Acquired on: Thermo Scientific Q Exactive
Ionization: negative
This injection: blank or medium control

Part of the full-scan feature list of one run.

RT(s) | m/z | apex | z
63 | 134.865 | 5.4e5 | -
78 | 134.865 | 9.1e5 | -
78 | 132.868 | 8.2e5 | -
84 | 134.865 | 1.0e6 | -
84 | 132.868 | 9.9e5 | -
87 | 132.868 | 1.1e6 | -
88 | 134.865 | 1.1e6 | -
98 | 75.008 | 6.6e5 | 1
120 | 473.282 | 4.3e6 | 1
122 | 265.147 | 1.5e6 | -
123 | 339.199 | 1.4e6 | 1
123 | 485.282 | 8.6e5 | 1
123 | 311.168 | 4.1e6 | 1
123 | 325.184 | 3.6e6 | 1
123 | 250.144 | 7.7e5 | 1
123 | 155.001 | 5.1e5 | -
124 | 297.153 | 1.4e6 | 1
127 | 321.174 | 4.9e5 | 1
132 | 248.080 | 6.2e5 | 2
140 | 155.001 | 5.5e5 | -
141 | 269.139 | 6.8e5 | 1
142 | 155.001 | 6.7e5 | -
142 | 110.975 | 4.8e5 | -
142 | 344.244 | 1.3e6 | 1
142 | 402.134 | 5.8e5 | -
143 | 311.295 | 8.2e5 | -
143 | 449.134 | 5.8e5 | 1
143 | 299.259 | 5.2e5 | 1
143 | 297.279 | 4.8e5 | 1
143 | 379.251 | 4.6e5 | -
143 | 283.264 | 1.4e8 | 1
143 | 110.975 | 4.7e5 | -
143 | 567.535 | 1.6e6 | 1
143 | 343.285 | 1.0e6 | 1
144 | 281.248 | 4.1e6 | 1
144 | 404.149 | 3.1e6 | 1
144 | 316.212 | 7.2e5 | 1
144 | 279.233 | 6.7e5 | 1
144 | 539.503 | 2.8e6 | 1
144 | 269.248 | 2.3e6 | 1
144 | 283.108 | 7.1e5 | 1
145 | 255.233 | 1.9e8 | 1
145 | 390.161 | 2.4e6 | 1
145 | 511.472 | 2.3e6 | 1
145 | 315.253 | 1.7e6 | -
145 | 447.135 | 1.6e6 | 1
145 | 283.411 | 5.0e5 | -
145 | 351.220 | 5.0e5 | 1
146 | 387.910 | 5.2e5 | 1
146 | 241.217 | 2.3e6 | 1
146 | 388.155 | 6.3e7 | 1
146 | 777.317 | 9.4e5 | 1
146 | 270.077 | 7.4e5 | 1
146 | 388.398 | 5.3e5 | -
147 | 255.099 | 1.3e6 | 1
147 | 295.133 | 5.0e5 | 1
147 | 357.149 | 1.8e6 | 1
147 | 293.175 | 4.2e6 | 1
147 | 374.139 | 1.4e6 | 1
147 | 299.201 | 1.2e6 | 1
148 | 227.201 | 6.5e6 | 1
148 | 356.171 | 6.7e5 | 1
149 | 451.150 | 9.2e6 | 1
149 | 297.243 | 5.4e6 | 1
149 | 213.186 | 1.4e6 | 1
149 | 83.025 | 1.5e6 | 1
149 | 253.123 | 5.8e6 | 1
150 | 199.170 | 3.5e6 | 1
154 | 695.311 | 9.5e5 | 1
154 | 269.212 | 3.4e6 | 1
154 | 185.154 | 1.4e6 | 1
155 | 372.160 | 1.4e6 | 1
155 | 255.197 | 5.3e5 | 1
156 | 299.259 | 3.3e6 | 1
156 | 233.154 | 5.1e6 | 1
156 | 171.139 | 4.3e6 | 1
156 | 138.019 | 3.1e6 | 1
156 | 311.222 | 4.5e5 | 1
157 | 140.919 | 6.1e5 | -
157 | 253.144 | 1.9e6 | 1
157 | 209.154 | 7.8e5 | -
157 | 250.144 | 7.3e5 | -
157 | 390.171 | 4.9e5 | 1
158 | 271.227 | 2.2e6 | -
158 | 443.247 | 5.7e5 | 1
158 | 165.040 | 9.5e6 | 1
158 | 149.009 | 1.6e6 | -
158 | 166.040 | 9.6e5 | -
159 | 157.123 | 1.1e7 | 1
159 | 327.175 | 6.9e5 | -
159 | 419.186 | 5.4e5 | -
159 | 655.551 | 1.5e6 | 1
159 | 367.171 | 7.0e5 | 1
159 | 142.917 | 5.9e5 | -
159 | 265.180 | 5.1e5 | 1
159 | 227.165 | 4.5e5 | -
159 | 205.159 | 1.2e7 | 1
159 | 119.017 | 1.0e6 | -
160 | 343.170 | 5.0e7 | 1
160 | 357.149 | 1.5e6 | 1
160 | 627.519 | 1.4e6 | 1
160 | 91.022 | 1.4e6 | -
160 | 323.144 | 7.6e5 | 1
160 | 119.050 | 4.7e5 | -
160 | 342.966 | 4.5e5 | 1
160 | 396.347 | 1.3e6 | 1
160 | 242.176 | 1.2e6 | 1
160 | 283.079 | 9.3e5 | -
160 | 163.076 | 8.2e5 | 1
160 | 403.191 | 7.2e5 | 1
160 | 219.175 | 5.7e5 | 1
160 | 341.154 | 5.1e5 | 1
160 | 329.154 | 2.1e6 | 1
161 | 313.078 | 9.6e6 | -
161 | 359.165 | 1.6e6 | -
161 | 445.352 | 1.3e6 | 1
161 | 363.159 | 9.3e5 | 1
161 | 345.149 | 7.1e5 | 1
161 | 423.180 | 5.9e5 | 1
161 | 613.540 | 5.4e5 | 1
161 | 515.431 | 4.8e5 | 1
161 | 701.477 | 4.8e5 | 1
161 | 253.087 | 4.6e5 | 1
161 | 78.918 | 8.0e6 | -
161 | 314.077 | 2.0e6 | -
161 | 315.075 | 1.3e6 | 1
161 | 417.049 | 8.3e5 | -
161 | 223.076 | 7.0e5 | 1
161 | 269.118 | 5.0e5 | 1
161 | 221.154 | 8.7e5 | 1
161 | 237.092 | 6.5e5 | 1
162 | 211.133 | 1.8e6 | 1
162 | 119.050 | 5.6e5 | -
162 | 360.168 | 4.6e5 | -
162 | 299.026 | 4.5e5 | -
162 | 80.916 | 1.6e7 | -
162 | 78.918 | 1.2e7 | -
163 | 301.165 | 7.0e5 | 1
163 | 213.149 | 6.8e5 | -
163 | 143.107 | 3.7e6 | 1
163 | 375.248 | 2.5e6 | -
163 | 405.207 | 1.2e6 | 1
163 | 361.188 | 8.8e5 | 1
163 | 417.040 | 8.7e5 | -
163 | 371.065 | 8.4e5 | 1
163 | 417.321 | 2.1e8 | 1
163 | 434.265 | 1.2e7 | 1
163 | 456.168 | 1.6e6 | 1
163 | 417.599 | 1.5e6 | -
163 | 454.170 | 1.5e6 | -
163 | 404.310 | 7.9e5 | -
163 | 501.415 | 5.8e5 | 1
164 | 374.244 | 1.0e7 | -
164 | 437.226 | 5.8e6 | 1
164 | 417.047 | 1.7e6 | 1
164 | 119.050 | 5.4e5 | -
164 | 403.305 | 3.8e6 | -
164 | 437.240 | 1.1e6 | 1
164 | 223.028 | 4.7e6 | -
164 | 240.058 | 1.6e6 | 1
164 | 224.027 | 7.7e5 | -
164 | 473.383 | 6.9e5 | 1
165 | 239.059 | 1.1e7 | 1
165 | 420.296 | 1.8e6 | -
165 | 695.563 | 1.3e6 | 1
165 | 410.221 | 1.0e6 | 1
165 | 357.301 | 9.1e5 | -
165 | 225.025 | 5.5e5 | -
165 | 393.277 | 9.4e6 | 1
165 | 366.249 | 2.7e6 | -
165 | 428.337 | 4.8e5 | -
166 | 78.918 | 2.2e7 | -
166 | 389.043 | 5.0e6 | 2
166 | 126.905 | 2.1e6 | -
166 | 392.265 | 2.0e6 | -
166 | 223.133 | 1.5e6 | 1
166 | 255.232 | 5.0e7 | 1
166 | 80.916 | 2.4e7 | -
166 | 409.195 | 5.4e6 | -
166 | 367.243 | 4.2e6 | 1
166 | 110.975 | 1.2e6 | -
166 | 115.920 | 1.1e6 | -
166 | 116.928 | 8.5e5 | -
166 | 666.534 | 7.5e5 | -
166 | 687.577 | 4.9e5 | -
166 | 82.954 | 4.7e5 | -
166 | 135.971 | 4.5e5 | -
166 | 389.290 | 6.4e8 | 1
166 | 365.246 | 1.4e7 | -
166 | 389.537 | 5.3e6 | -
166 | 411.193 | 5.3e6 | 1
166 | 667.531 | 2.3e6 | 1
166 | 94.980 | 1.7e6 | -
166 | 329.269 | 1.6e6 | -
166 | 372.274 | 6.0e5 | -
166 | 376.270 | 5.6e5 | -
167 | 130.944 | 5.5e5 | -
167 | 297.243 | 6.9e5 | 1
167 | 659.546 | 6.2e5 | -
167 | 371.281 | 5.8e5 | -
167 | 407.257 | 5.5e5 | -
167 | 375.275 | 5.3e6 | 1
167 | 389.046 | 5.0e6 | -
167 | 431.300 | 4.2e6 | 1
167 | 410.199 | 1.1e6 | -
167 | 227.201 | 8.4e5 | 1
168 | 390.534 | 8.0e5 | -
168 | 417.588 | 6.6e5 | -
168 | 363.264 | 5.6e5 | -
168 | 585.509 | 4.9e5 | -
168 | 297.047 | 1.4e6 | -
168 | 449.173 | 8.6e5 | -
168 | 183.066 | 7.8e5 | -
168 | 453.203 | 5.6e5 | 1
168 | 451.205 | 5.4e5 | -
169 | 361.259 | 1.8e7 | 1
169 | 413.196 | 1.0e6 | 1
169 | 493.122 | 7.3e5 | 1
169 | 279.123 | 6.2e5 | -
169 | 390.053 | 6.2e5 | -
169 | 126.905 | 2.1e6 | -
169 | 473.217 | 1.8e7 | 1
169 | 265.074 | 5.5e5 | -
170 | 389.053 | 1.7e6 | -
170 | 129.092 | 6.1e5 | -
170 | 333.228 | 7.5e5 | -
171 | 433.316 | 2.9e6 | 1
171 | 403.269 | 5.2e5 | -
171 | 445.199 | 8.3e5 | 1
172 | 119.017 | 1.6e6 | -
172 | 179.038 | 8.1e5 | -
172 | 373.045 | 9.0e5 | 1
173 | 165.040 | 4.1e6 | 1
173 | 389.051 | 6.7e5 | -
173 | 149.009 | 4.9e5 | -
173 | 166.040 | 4.7e5 | -
174 | 225.062 | 2.6e6 | -
174 | 94.980 | 2.2e6 | -
174 | 155.001 | 1.3e6 | -
175 | 491.358 | 8.2e5 | 1
175 | 115.076 | 6.9e5 | -
175 | 171.102 | 5.1e5 | -
175 | 241.039 | 6.0e5 | -
175 | 121.029 | 2.7e6 | 1
176 | 463.327 | 2.6e6 | 1
177 | 134.894 | 3.1e6 | -
177 | 439.282 | 1.1e6 | 1
178 | 365.246 | 4.4e6 | 1
178 | 393.277 | 2.2e6 | 1
178 | 136.891 | 9.5e5 | -
179 | 242.176 | 8.0e5 | 1
181 | 285.126 | 4.9e5 | 1
186 | 208.934 | 9.8e5 | -
189 | 160.842 | 9.3e5 | -
189 | 162.839 | 8.4e5 | -
189 | 197.808 | 5.7e5 | -
203 | 75.008 | 5.8e5 | -
203 | 141.017 | 1.0e6 | -
203 | 94.925 | 6.9e5 | -
204 | 73.029 | 6.9e5 | -
204 | 92.928 | 1.1e6 | -
204 | 160.842 | 6.8e5 | 1
206 | 85.999 | 1.5e6 | -
245 | 80.917 | 1.0e6 | -
245 | 78.919 | 9.0e5 | -
249 | 329.152 | 4.6e5 | 1
250 | 293.176 | 1.7e6 | 1
257 | 143.107 | 9.3e5 | 1
420 | 293.176 | 3.0e6 | -
421 | 329.152 | 1.0e6 | 1
421 | 294.179 | 5.6e5 | -
444 | 383.484 | 7.7e5 | -
448 | 353.987 | 6.7e5 | -
452 | 694.666 | 6.2e5 | -
453 | 246.982 | 1.1e6 | -
453 | 410.984 | 5.9e5 | -
454 | 695.997 | 5.9e5 | 1
454 | 426.987 | 4.4e5 | 1
456 | 328.484 | 1.7e6 | -
456 | 462.989 | 1.4e6 | -
456 | 463.987 | 7.4e5 | -
456 | 517.989 | 5.9e5 | -
457 | 299.985 | 9.1e5 | -
457 | 461.990 | 7.0e5 | -
457 | 694.001 | 5.6e5 | -
457 | 838.005 | 5.0e5 | -
458 | 331.480 | 1.0e6 | -
458 | 74.940 | 1.0e6 | -
458 | 490.489 | 5.7e5 | -
458 | 437.486 | 4.9e5 | -
458 | 329.483 | 2.2e6 | -
458 | 301.982 | 2.2e6 | -
458 | 91.967 | 7.6e5 | -
458 | 381.487 | 5.9e5 | -
458 | 302.981 | 5.5e5 | -
458 | 195.976 | 8.1e6 | -
458 | 356.983 | 2.0e6 | -
458 | 695.332 | 6.3e5 | -
458 | 497.658 | 5.9e5 | -
458 | 435.489 | 5.5e5 | -
458 | 488.492 | 4.7e5 | -
459 | 199.970 | 8.9e5 | -
459 | 408.987 | 7.1e5 | -
459 | 411.983 | 6.7e5 | -
460 | 193.979 | 6.2e6 | -
460 | 197.973 | 3.9e6 | -
460 | 409.986 | 1.3e6 | -
460 | 357.981 | 1.0e6 | -
460 | 407.989 | 8.7e5 | -
460 | 460.992 | 8.1e5 | -
460 | 358.980 | 7.8e5 | -
460 | 436.487 | 7.2e5 | -
460 | 498.324 | 7.2e5 | -
460 | 305.976 | 7.0e5 | -
460 | 500.321 | 5.9e5 | -
460 | 384.483 | 5.9e5 | -
460 | 140.976 | 1.0e7 | -
460 | 87.972 | 6.2e6 | -
460 | 89.969 | 4.3e6 | -
460 | 125.946 | 2.0e6 | -
460 | 123.949 | 2.0e6 | -
460 | 248.979 | 1.9e6 | -
460 | 355.984 | 1.8e6 | -
460 | 330.481 | 1.8e6 | -
460 | 354.986 | 1.7e6 | -
460 | 303.979 | 1.7e6 | -
460 | 250.976 | 1.3e6 | -
460 | 106.923 | 1.2e6 | -
460 | 464.986 | 1.0e6 | -
460 | 327.486 | 9.2e5 | -
460 | 498.990 | 8.3e5 | -
460 | 382.486 | 8.3e5 | -
460 | 127.943 | 7.5e5 | -
460 | 515.992 | 7.2e5 | -
460 | 489.490 | 5.9e5 | -
460 | 696.663 | 4.6e5 | 1
460 | 142.973 | 1.0e7 | -
460 | 70.946 | 7.0e6 | -
460 | 72.943 | 5.4e6 | -
460 | 144.970 | 3.4e6 | -
460 | 108.920 | 1.2e6 | -
460 | 499.655 | 7.4e5 | 1
460 | 427.653 | 4.8e5 | -
460 | 332.478 | 4.5e5 | -
461 | 128.035 | 1.1e6 | 1
470 | 94.925 | 7.2e5 | -
470 | 92.928 | 1.0e6 | -
474 | 129.019 | 1.0e6 | 1
475 | 160.842 | 1.2e6 | 1
477 | 155.911 | 1.7e6 | 1
477 | 136.891 | 5.1e5 | -
477 | 115.040 | 4.7e5 | -
477 | 182.930 | 1.0e7 | 1
477 | 134.894 | 1.6e6 | -
477 | 134.047 | 8.7e5 | -
477 | 186.924 | 4.6e5 | -
481 | 197.808 | 2.3e6 | 1
481 | 195.810 | 1.8e6 | 1
481 | 157.123 | 5.0e5 | -
481 | 255.232 | 9.0e5 | -
483 | 210.949 | 4.6e6 | -
483 | 211.946 | 5.4e6 | -
484 | 209.949 | 3.7e7 | -
486 | 283.264 | 4.8e5 | -
492 | 73.029 | 7.4e5 | 1
503 | 89.024 | 1.1e6 | 1
522 | 197.808 | 4.9e5 | -
549 | 217.003 | 5.1e5 | -
550 | 105.989 | 5.4e5 | -
552 | 201.025 | 2.6e6 | 1
556 | 128.035 | 4.7e5 | 1
560 | 116.928 | 1.1e6 | -
561 | 134.894 | 3.6e6 | -
561 | 94.980 | 1.5e6 | -
561 | 136.891 | 1.2e6 | -
664 | 105.989 | 7.7e5 | -
679 | 160.842 | 1.8e6 | 1
679 | 164.836 | 5.6e5 | -
679 | 187.861 | 4.8e5 | -
679 | 197.808 | 7.3e5 | -
679 | 195.811 | 6.0e5 | -
685 | 160.842 | 6.1e5 | 1
691 | 142.020 | 4.5e5 | 1
693 | 202.026 | 7.0e5 | -
694 | 209.949 | 5.3e5 | 1
694 | 119.947 | 5.2e5 | -
694 | 141.017 | 1.0e7 | -
694 | 217.003 | 1.3e6 | 1
694 | 162.839 | 6.8e5 | -
694 | 160.842 | 6.7e5 | -
695 | 201.025 | 6.1e6 | -
695 | 121.029 | 1.8e6 | -
695 | 203.023 | 8.7e5 | 1
713 | 209.949 | 4.9e5 | -
733 | 85.999 | 1.2e6 | -
756 | 146.966 | 5.7e6 | -
776 | 293.176 | 6.2e5 | -
805 | 201.025 | 2.9e6 | 1
809 | 131.035 | 4.5e5 | 1
810 | 117.019 | 9.0e5 | 1
